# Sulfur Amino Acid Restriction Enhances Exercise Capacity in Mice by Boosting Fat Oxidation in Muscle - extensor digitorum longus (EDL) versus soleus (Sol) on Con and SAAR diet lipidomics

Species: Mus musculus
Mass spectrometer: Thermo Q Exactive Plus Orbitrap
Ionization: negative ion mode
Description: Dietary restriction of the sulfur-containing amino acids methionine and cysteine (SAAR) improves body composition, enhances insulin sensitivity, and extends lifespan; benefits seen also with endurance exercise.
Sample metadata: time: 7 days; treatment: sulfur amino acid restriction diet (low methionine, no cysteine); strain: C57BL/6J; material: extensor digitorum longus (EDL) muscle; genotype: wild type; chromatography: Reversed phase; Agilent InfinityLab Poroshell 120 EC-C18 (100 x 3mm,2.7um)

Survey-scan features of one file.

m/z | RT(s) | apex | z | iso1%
736.221 | 1167 | 8.6e4 | - | -
991.772 | 1168 | 2.8e5 | - | -
228.977 | 1168 | 9.5e4 | - | -
224.951 | 1168 | 9.1e4 | - | -
940.726 | 1170 | 7.0e5 | - | -
985.706 | 1170 | 2.1e5 | 1 | 58
371.208 | 1170 | 8.2e4 | - | -
837.675 | 1171 | 1.5e5 | 1 | 61
937.751 | 1171 | 1.0e5 | - | -
201.905 | 1171 | 9.2e4 | - | -
240.981 | 1173 | 1.3e5 | - | -
731.766 | 1174 | 1.3e5 | 1 | 69
577.593 | 1175 | 6.3e5 | - | -
793.802 | 1175 | 1.3e5 | 1 | 46
227.981 | 1175 | 7.9e4 | - | -
807.817 | 1177 | 1.3e5 | - | -
987.718 | 1177 | 1.2e5 | - | -
733.630 | 1178 | 2.5e5 | 1 | 50
937.536 | 1178 | 1.3e5 | - | -
910.519 | 1178 | 8.6e4 | - | -
963.722 | 1180 | 6.2e5 | 1 | 89
283.415 | 1180 | 8.2e4 | - | -
313.218 | 1180 | 8.2e4 | - | -
913.751 | 1181 | 2.0e5 | 1 | 61
990.740 | 1181 | 1.5e5 | 1 | 74
212.982 | 1181 | 1.1e5 | - | -
298.943 | 1182 | 1.5e5 | - | -
213.186 | 1182 | 8.5e4 | - | -
833.402 | 1182 | 8.0e4 | - | -
808.821 | 1184 | 8.2e4 | - | -
745.781 | 1185 | 2.6e5 | 1 | 63
759.797 | 1185 | 2.2e5 | 1 | 61
250.145 | 1185 | 8.8e4 | - | -
939.767 | 1187 | 3.1e5 | 1 | 63
832.398 | 1187 | 1.6e5 | - | -
253.145 | 1187 | 9.5e4 | - | -
287.004 | 1187 | 8.0e4 | - | -
340.211 | 1188 | 1.0e5 | - | -
578.597 | 1189 | 3.0e5 | 1 | 22
700.622 | 1189 | 2.3e5 | - | -
834.395 | 1189 | 1.1e5 | - | -
591.609 | 1191 | 2.9e5 | 1 | 50
292.025 | 1192 | 8.5e4 | - | -
239.985 | 1192 | 8.5e4 | - | -
283.111 | 1192 | 8.1e4 | - | -
963.767 | 1194 | 9.9e4 | - | -
401.181 | 1194 | 8.9e4 | - | -
297.170 | 1194 | 8.8e4 | - | -
208.030 | 1194 | 8.4e4 | - | -
567.298 | 1194 | 8.0e4 | - | -
865.707 | 1195 | 7.8e5 | 1 | 56
903.722 | 1195 | 1.2e5 | - | -
773.812 | 1195 | 1.2e5 | 1 | 55
209.155 | 1195 | 9.6e4 | - | -
339.145 | 1195 | 8.4e4 | - | -
711.009 | 1195 | 8.4e4 | - | -
825.784 | 1195 | 8.0e4 | - | -
966.740 | 1196 | 4.4e5 | 1 | 71
992.756 | 1196 | 1.1e5 | - | -
299.223 | 1196 | 8.2e4 | - | -
283.417 | 1196 | 8.2e4 | - | -
965.736 | 1198 | 4.3e5 | - | -
288.996 | 1198 | 1.3e5 | - | -
210.987 | 1198 | 9.6e4 | - | -
387.166 | 1198 | 8.3e4 | - | -
255.106 | 1198 | 8.1e4 | - | -
449.293 | 1199 | 8.6e4 | - | -
571.498 | 1199 | 8.2e4 | - | -
242.176 | 1201 | 6.4e5 | 1 | 15
915.767 | 1201 | 2.5e5 | 1 | 72
229.145 | 1201 | 2.4e5 | - | -
671.587 | 1201 | 9.5e4 | - | -
415.234 | 1201 | 9.0e4 | - | -
831.648 | 1201 | 8.1e4 | - | -
228.161 | 1201 | 8.1e4 | - | -
699.619 | 1202 | 5.1e5 | - | -
215.129 | 1202 | 2.8e5 | - | -
788.832 | 1202 | 1.5e5 | - | -
802.848 | 1202 | 1.2e5 | - | -
245.140 | 1202 | 9.6e4 | - | -
227.165 | 1202 | 9.1e4 | - | -
750.061 | 1202 | 9.0e4 | - | -
246.953 | 1202 | 8.5e4 | - | -
244.957 | 1203 | 1.2e5 | - | -
338.240 | 1203 | 9.9e4 | - | -
962.597 | 1205 | 6.0e5 | 1 | 50
941.783 | 1205 | 3.6e5 | 1 | 70
231.124 | 1205 | 1.2e5 | - | -
301.202 | 1205 | 1.0e5 | - | -
220.147 | 1205 | 8.0e4 | - | -
283.119 | 1206 | 1.4e5 | - | -
787.828 | 1208 | 2.2e5 | - | -
836.853 | 1208 | 8.3e4 | - | -
474.286 | 1208 | 8.0e4 | - | -
350.126 | 1210 | 8.4e4 | - | -
970.771 | 1212 | 1.9e5 | 1 | 45
801.843 | 1212 | 1.8e5 | - | -
835.849 | 1212 | 1.3e5 | - | -
383.144 | 1212 | 1.0e5 | - | -
259.082 | 1212 | 9.3e4 | - | -
